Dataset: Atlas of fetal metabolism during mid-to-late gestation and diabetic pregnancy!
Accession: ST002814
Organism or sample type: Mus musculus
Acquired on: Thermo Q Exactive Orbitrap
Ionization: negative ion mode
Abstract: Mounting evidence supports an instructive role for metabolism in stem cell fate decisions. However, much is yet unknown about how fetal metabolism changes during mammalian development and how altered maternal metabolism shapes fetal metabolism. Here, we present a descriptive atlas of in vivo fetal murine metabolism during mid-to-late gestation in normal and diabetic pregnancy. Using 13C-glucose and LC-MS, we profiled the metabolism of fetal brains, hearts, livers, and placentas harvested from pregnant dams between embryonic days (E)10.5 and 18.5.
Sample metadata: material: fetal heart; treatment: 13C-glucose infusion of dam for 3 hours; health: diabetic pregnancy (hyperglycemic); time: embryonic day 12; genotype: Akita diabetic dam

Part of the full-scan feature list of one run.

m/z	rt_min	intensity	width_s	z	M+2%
317.099	4.81	4.9e4	31	-	-
322.142	4.81	4.8e4	25	-	-
195.043	4.81	4.4e4	25	-	-
344.857	4.81	2.8e4	25	-	-
284.144	4.81	2.4e4	22	-	-
110.023	4.81	2.2e4	124	-	-
373.091	4.81	2.1e4	18	-	-
144.029	4.86	2.1e5	28	-	-
267.073	4.86	1.5e5	34	-	-
150.038	4.86	6.1e4	25	-	-
383.040	4.86	5.7e4	34	-	-
288.134	4.86	5.3e4	34	-	-
183.029	4.86	5.2e4	94	-	-
266.062	4.86	5.1e4	18	-	-
95.024	4.86	4.5e4	31	-	-
278.124	4.86	4.2e4	34	-	-
184.967	4.86	4.0e4	19	-	-
209.040	4.86	3.7e4	18	-	-
322.139	4.86	3.6e4	22	-	-
250.067	4.86	3.1e4	16	-	-
322.106	4.86	2.9e4	18	-	-
684.220	4.86	2.6e4	22	-	-
78.470	4.86	2.4e4	34	-	-
134.081	4.86	2.2e4	25	-	-
78.525	4.86	2.0e4	18	-	-
139.013	4.92	1.4e5	28	-	-
199.071	4.92	9.9e4	37	-	-
388.094	4.92	9.3e4	44	-	-
296.073	4.92	4.3e4	16	-	-
322.056	4.92	4.2e4	31	-	-
480.473	4.92	3.6e4	47	-	-
182.011	4.92	3.4e4	15	-	-
459.811	4.92	3.3e4	37	-	-
345.107	4.92	2.9e4	53	-	-
533.189	4.92	2.3e4	22	-	-
118.049	4.92	2.2e4	47	-	-
224.092	4.92	2.2e4	41	-	-
720.213	4.92	2.1e4	25	-	-
171.003	4.92	2.1e4	12	-	-
100.039	4.92	1.9e4	13	-	-
126.904	4.97	2.1e5	22	-	-
203.066	4.97	1.1e5	25	-	-
564.154	4.97	8.9e4	37	-	-
155.033	4.97	7.7e4	28	-	-
394.106	4.97	6.4e4	37	-	-
74.023	4.97	5.1e4	34	-	-
192.032	4.97	4.0e4	25	-	-
531.169	4.97	3.4e4	40	-	-
605.850	4.97	3.4e4	31	-	-
283.132	4.97	2.4e4	18	-	-
198.003	4.97	2.1e4	22	-	-
166.060	4.97	1.9e4	37	-	-
321.057	4.97	1.5e4	16	-	-
189.039	5.02	1.3e5	19	-	-
259.579	5.02	1.1e5	40	2	-
185.021	5.02	1.1e5	28	-	-
337.043	5.02	8.2e4	28	-	-
479.806	5.02	6.5e4	34	-	-
225.063	5.02	5.2e4	25	-	-
320.161	5.02	4.1e4	19	-	-
199.096	5.02	3.6e4	82	-	-
274.080	5.02	2.8e4	31	-	-
388.117	5.02	2.5e4	31	-	-
630.175	5.02	2.3e4	108	-	-
114.018	5.02	2.3e4	28	-	-
492.178	5.02	2.2e4	31	-	-
358.114	5.02	2.2e4	34	-	-
193.034	5.02	2.0e4	19	-	-
246.961	5.02	1.7e4	99	-	-
187.084	5.02	1.7e4	12	-	-
162.018	5.02	1.6e4	15	-	-
253.216	5.02	1.5e4	57	-	-
115.002	5.07	1.1e5	19	-	-
454.136	5.07	9.2e4	34	2	-
344.074	5.07	8.4e4	19	-	-
553.163	5.07	8.1e4	37	2	-
130.049	5.07	4.5e4	53	-	-
635.251	5.07	4.4e4	37	-	-
155.045	5.07	4.0e4	28	-	-
414.169	5.07	3.8e4	25	-	-
909.280	5.07	3.7e4	40	2	-
359.603	5.07	3.7e4	40	-	-
634.176	5.07	3.5e4	95	-	-
440.382	5.07	3.1e4	59	-	-
359.854	5.07	2.5e4	31	-	-
460.144	5.07	2.4e4	31	-	-
229.107	5.07	2.3e4	28	-	-
720.714	5.07	1.9e4	16	-	-
378.609	5.12	1.9e5	40	2	-
102.018	5.12	1.9e5	28	-	-
122.974	5.12	1.1e5	76	-	-
403.111	5.12	9.2e4	15	-	-
454.387	5.12	8.5e4	37	2	-
343.106	5.12	8.2e4	47	-	-
346.090	5.12	6.7e4	13	-	-
437.168	5.12	4.7e4	34	-	-
399.116	5.12	4.6e4	19	-	-
389.085	5.12	4.5e4	19	-	-
363.107	5.12	3.7e4	47	-	-
158.044	5.12	3.4e4	28	-	-
606.185	5.12	3.4e4	28	3	-
385.066	5.12	3.2e4	19	-	-
316.115	5.12	3.0e4	47	-	-
537.087	5.12	3.0e4	19	-	-
484.477	5.12	2.8e4	22	3	-
404.166	5.12	2.4e4	38	-	-
171.028	5.12	2.0e4	60	-	-
161.008	5.12	1.9e4	22	-	-
298.962	5.17	7.3e4	25	-	-
259.129	5.17	6.4e4	63	-	-
225.033	5.17	6.3e4	31	-	-
325.035	5.17	6.1e4	22	-	-
407.067	5.17	6.1e4	28	-	-
137.034	5.17	5.1e4	28	-	-
136.039	5.17	4.9e4	31	-	-
399.165	5.17	4.7e4	19	-	-
727.718	5.17	4.5e4	31	2	-
204.029	5.17	4.1e4	38	-	-
317.122	5.17	3.4e4	47	-	-
363.308	5.17	3.0e4	37	-	-
99.007	5.17	3.0e4	25	-	-
491.676	5.17	2.7e4	28	-	-
408.122	5.17	2.1e4	25	-	-
458.130	5.17	2.0e4	19	-	-
224.082	5.17	1.6e4	22	-	-
633.174	5.23	1.3e5	127	-	-
470.146	5.23	1.1e5	31	3	-
80.973	5.23	1.0e5	28	-	-
586.843	5.23	8.9e4	41	3	-
342.905	5.23	7.4e4	47	-	-
352.609	5.23	6.5e4	31	2	-
569.163	5.23	5.0e4	110	1	-
477.058	5.23	4.3e4	22	-	-
78.957	5.23	3.9e4	25	-	-
303.010	5.23	3.7e4	41	-	-
236.992	5.23	3.5e4	28	-	-
217.107	5.23	2.9e4	54	-	-
556.845	5.23	2.9e4	28	3	-
461.116	5.23	2.9e4	25	-	-
297.014	5.23	2.9e4	31	-	-
254.994	5.23	2.5e4	22	-	-
227.091	5.23	2.4e4	92	-	-
425.078	5.23	2.3e4	16	-	-
323.020	5.23	2.2e4	22	-	-
89.041	5.23	2.0e4	86	-	-
99.771	5.23	1.9e4	13	-	-
208.061	5.23	1.9e4	16	-	-
297.242	5.23	1.7e4	83	-	-
224.037	5.23	1.5e4	25	-	-
199.066	5.28	2.3e5	25	-	-
621.108	5.28	1.4e5	22	1	-
199.044	5.28	8.5e4	37	-	-
199.075	5.28	8.4e4	19	-	-
434.159	5.28	8.1e4	34	1	-
343.306	5.28	7.1e4	41	-	-
199.021	5.28	4.5e4	22	-	-
132.101	5.28	3.7e4	25	-	-
293.113	5.28	3.4e4	31	-	-
643.090	5.28	3.4e4	19	-	-
157.024	5.28	3.0e4	31	-	-
191.055	5.28	2.5e4	38	-	-
100.002	5.28	1.8e4	92	-	-
114.957	5.28	1.7e4	74	-	-
107.049	5.28	1.6e4	89	-	-
113.034	5.28	1.5e4	38	-	-
352.358	5.33	9.9e4	31	2	-
187.060	5.33	9.7e4	34	-	-
190.988	5.33	8.9e4	16	-	-
191.046	5.33	8.6e4	16	-	-
610.168	5.33	8.5e4	25	1	-
199.112	5.33	5.5e4	22	-	-
443.045	5.33	5.0e4	25	-	-
129.033	5.33	4.0e4	38	-	-
343.506	5.33	3.6e4	47	-	-
447.130	5.33	2.1e4	25	-	-
503.055	5.33	1.8e4	16	-	-
102.063	5.33	1.8e4	108	-	-
80.010	5.33	1.6e4	67	-	-
70.242	5.33	1.3e4	28	-	-
85.028	5.38	2.0e5	38	-	-
99.007	5.38	1.1e5	19	-	-
182.954	5.38	8.7e4	201	-	-
265.009	5.38	8.0e4	31	-	-
413.045	5.38	5.3e4	19	-	-
391.031	5.38	4.6e4	16	-	-
541.664	5.38	4.6e4	25	-	-
632.150	5.38	3.7e4	22	-	-
446.880	5.38	3.0e4	22	-	-
111.007	5.38	2.4e4	57	-	-
437.037	5.38	2.2e4	22	-	-
203.055	5.38	1.9e4	48	-	-
261.005	5.38	1.8e4	25	-	-
110.034	5.38	1.4e4	32	-	-
163.060	5.44	2.2e5	32	1	-
191.027	5.44	7.3e4	28	-	-
191.050	5.44	5.7e4	35	-	-
146.081	5.44	5.3e4	28	-	-
261.011	5.44	4.9e4	31	-	-
191.026	5.44	4.5e4	38	-	-
129.036	5.44	3.0e4	38	-	-
402.106	5.44	3.0e4	25	-	-
129.023	5.44	3.0e4	28	-	-
432.929	5.44	2.6e4	13	-	-
480.112	5.44	2.6e4	13	-	-
527.159	5.44	2.1e4	51	2	-
373.100	5.44	1.9e4	13	-	-
168.057	5.44	1.9e4	96	-	-
197.038	5.44	1.9e4	22	-	-
621.211	5.44	1.7e4	31	-	-
413.128	5.49	1.2e5	38	-	-
182.935	5.49	9.8e4	75	-	-
576.161	5.49	9.1e4	22	1	-
388.080	5.49	6.3e4	31	-	-
129.001	5.49	4.7e4	28	-	-
440.133	5.49	3.6e4	72	-	-
280.068	5.49	3.2e4	28	-	-
422.142	5.49	3.2e4	31	-	-
393.116	5.49	3.2e4	19	-	-
420.126	5.49	3.2e4	31	-	-
541.413	5.49	3.1e4	25	2	-
442.122	5.49	2.8e4	16	-	-
190.982	5.49	2.4e4	25	-	-
598.143	5.49	2.2e4	12	-	-
191.033	5.49	1.9e4	16	-	-
156.102	5.49	1.8e4	77	-	-
220.146	5.49	1.8e4	96	-	-
208.027	5.49	1.5e4	16	-	-
267.050	5.49	1.5e4	12	-	-
443.106	5.54	2.0e5	19	1	-
412.927	5.54	1.6e5	41	-	-
152.994	5.54	8.6e4	25	-	-
173.055	5.54	7.6e4	51	-	-
373.002	5.54	5.3e4	25	-	-
523.117	5.54	4.4e4	19	-	-
413.528	5.54	4.2e4	38	-	-
609.162	5.54	4.0e4	25	-	-
439.635	5.54	3.4e4	41	-	-
93.044	5.54	3.4e4	25	-	-
213.001	5.54	3.1e4	32	-	-
182.929	5.54	3.0e4	99	-	-
166.029	5.54	2.9e4	172	-	-
255.007	5.54	2.2e4	28	-	-
279.098	5.54	2.1e4	22	-	-
230.985	5.54	1.9e4	68	-	-
182.976	5.54	1.8e4	71	-	-
261.149	5.54	1.4e4	22	-	-
495.122	5.59	1.4e5	19	1	-
152.533	5.59	9.9e4	28	-	-
433.120	5.59	6.7e4	22	-	-
293.996	5.59	6.3e4	32	-	-
435.088	5.59	5.5e4	19	-	-
703.213	5.59	5.2e4	38	3	-
439.883	5.59	4.0e4	81	-	-
398.099	5.59	4.0e4	22	-	-
128.070	5.59	4.0e4	35	-	-
171.076	5.59	3.2e4	48	-	-
517.105	5.59	2.3e4	16	-	-
127.039	5.59	2.1e4	80	-	-
329.087	5.59	2.0e4	19	-	-
265.043	5.59	1.4e4	16	-	-
294.992	5.64	2.3e5	35	-	-
124.006	5.64	2.2e5	32	-	-
365.128	5.64	1.6e5	32	1	-
412.727	5.64	1.5e5	41	-	-
151.025	5.64	1.1e5	32	-	-
413.328	5.64	8.5e4	38	-	-
480.138	5.64	7.1e4	25	-	-
239.566	5.64	5.4e4	32	-	-
191.046	5.64	5.1e4	16	-	-
425.104	5.64	5.0e4	22	-	-
372.969	5.64	4.0e4	32	-	-
377.140	5.64	3.6e4	45	-	-
116.084	5.64	3.5e4	25	-	-
185.056	5.64	2.1e4	29	-	-
153.029	5.64	2.0e4	29	-	-
356.091	5.64	1.9e4	16	-	-
272.018	5.64	1.7e4	29	-	-
230.009	5.64	1.6e4	22	-	-
175.050	5.64	1.4e4	13	-	-
190.144	5.64	1.0e4	39	-	-
150.041	5.70	1.1e5	29	-	-
168.076	5.70	1.1e5	22	-	-
250.036	5.70	8.4e4	51	-	-
182.938	5.70	7.5e4	16	-	-
241.050	5.70	4.3e4	32	-	-
286.143	5.70	4.0e4	28	-	-
192.087	5.70	3.5e4	26	-	-
374.102	5.70	2.9e4	25	-	-
184.989	5.70	2.5e4	38	-	-
166.078	5.70	2.3e4	38	-	-
431.099	5.70	2.1e4	13	-	-
290.028	5.70	1.9e4	29	-	-
302.135	5.70	1.7e4	19	-	-
172.023	5.70	1.5e4	16	-	-
421.167	5.70	1.3e4	23	-	-
105.018	5.75	2.1e5	26	-	-
149.044	5.75	1.7e5	32	-	-
317.060	5.75	1.5e5	26	-	-
351.068	5.75	1.4e5	32	1	8
784.148	5.75	8.3e4	26	1	-
233.077	5.75	7.5e4	29	-	-
152.001	5.75	7.4e4	29	-	-
506.165	5.75	6.2e4	26	-	-
176.037	5.75	4.4e4	26	-	-
418.074	5.75	4.0e4	29	-	-
528.147	5.75	3.8e4	23	-	-
345.055	5.75	3.6e4	26	-	-
217.071	5.75	3.4e4	42	-	-
391.570	5.75	3.4e4	26	-	-
534.159	5.75	2.3e4	20	-	-
357.052	5.75	2.0e4	13	-	-
245.066	5.75	1.9e4	29	-	-
108.028	5.75	1.3e4	13	-	-
206.046	5.80	1.0e5	48	-	-
215.055	5.80	6.7e4	32	-	-
165.075	5.80	6.2e4	29	-	-
140.985	5.80	5.9e4	42	-	-
122.966	5.80	4.3e4	51	-	-
143.045	5.80	3.4e4	35	-	-
213.077	5.80	2.9e4	136	-	-
192.050	5.80	2.5e4	23	-	-
310.129	5.80	1.9e4	45	-	-
140.977	5.80	1.7e4	42	-	-
214.070	5.80	1.6e4	39	-	-
245.102	5.80	1.5e4	32	-	-
135.044	5.86	1.2e5	39	-	-
132.029	5.86	1.1e5	42	-	-
420.143	5.86	1.0e5	32	1	-
180.058	5.86	3.3e4	19	-	-
145.060	5.86	2.6e4	29	-	-
131.070	5.86	2.2e4	92	-	-
202.014	5.86	2.0e4	19	-	-
205.081	5.86	1.8e4	26	-	-
339.199	5.86	1.7e4	16	-	-
154.024	5.86	1.7e4	16	-	-
355.097	5.86	1.6e4	32	-	-
269.211	5.86	1.4e4	49	-	-
149.059	5.86	1.3e4	26	-	-
604.688	5.86	1.1e4	23	-	-
170.995	5.91	1.8e5	36	-	-
114.067	5.91	7.0e4	16	-	-
300.038	5.91	6.8e4	32	-	-
88.039	5.91	6.6e4	29	-	-
187.107	5.91	5.9e4	26	-	-
193.049	5.91	5.8e4	29	-	-
131.045	5.91	5.7e4	26	-	-
483.349	5.91	5.5e4	36	-	-
604.188	5.91	4.9e4	35	-	-
215.091	5.91	4.6e4	45	-	-
485.281	5.91	4.5e4	23	-	-
402.290	5.91	4.1e4	19	-	-
212.022	5.91	3.5e4	19	-	-
391.120	5.91	3.4e4	19	-	-
242.102	5.91	2.9e4	149	-	-
243.086	5.91	2.3e4	115	-	-
189.003	5.91	2.2e4	23	-	-
233.102	5.91	2.2e4	74	-	-
265.147	5.91	2.1e4	16	-	-
293.175	5.91	2.1e4	108	-	-
258.181	5.91	1.8e4	19	-	-
172.045	5.91	1.8e4	16	-	-
166.065	5.91	1.7e4	58	-	-
297.152	5.91	1.7e4	38	-	-
121.043	5.91	1.7e4	52	-	-
238.030	5.91	1.6e4	13	-	-
502.951	5.91	1.1e4	16	-	-
482.749	5.97	1.6e5	36	-	-
383.121	5.97	1.4e5	16	1	-
482.548	5.97	9.1e4	39	1	-
242.040	5.97	6.5e4	19	-	-
603.437	5.97	5.9e4	39	2	-
413.136	5.97	5.7e4	19	-	-
184.967	5.97	4.4e4	71	-	-
128.009	5.97	3.9e4	29	-	-
172.957	5.97	2.9e4	48	-	-
405.103	5.97	2.8e4	13	-	-
218.021	5.97	2.4e4	13	-	-
233.066	5.97	2.1e4	32	-	-
201.087	5.97	2.1e4	26	-	-
308.012	5.97	2.1e4	13	-	-
154.047	5.97	2.0e4	19	-	-
174.076	5.97	2.0e4	58	-	-
819.917	5.97	2.0e4	22	3	-
308.056	5.97	1.9e4	26	-	-
115.052	5.97	1.8e4	13	-	-
602.240	5.97	1.8e4	13	-	-
247.081	5.97	1.8e4	29	-	-
491.749	5.97	1.5e4	36	-	-
155.033	5.97	1.4e4	19	-	-
272.060	5.97	1.3e4	16	-	-
386.181	5.97	1.3e4	23	-	-
229.047	6.02	2.1e5	19	1	-
252.108	6.02	1.9e5	23	1	-
482.949	6.02	1.2e5	36	-	-
282.084	6.02	1.0e5	29	1	-
483.149	6.02	9.6e4	39	-	-
348.086	6.02	8.8e4	22	-	-
167.012	6.02	8.4e4	19	-	-
239.003	6.02	5.9e4	22	-	-
362.077	6.02	4.8e4	19	-	-
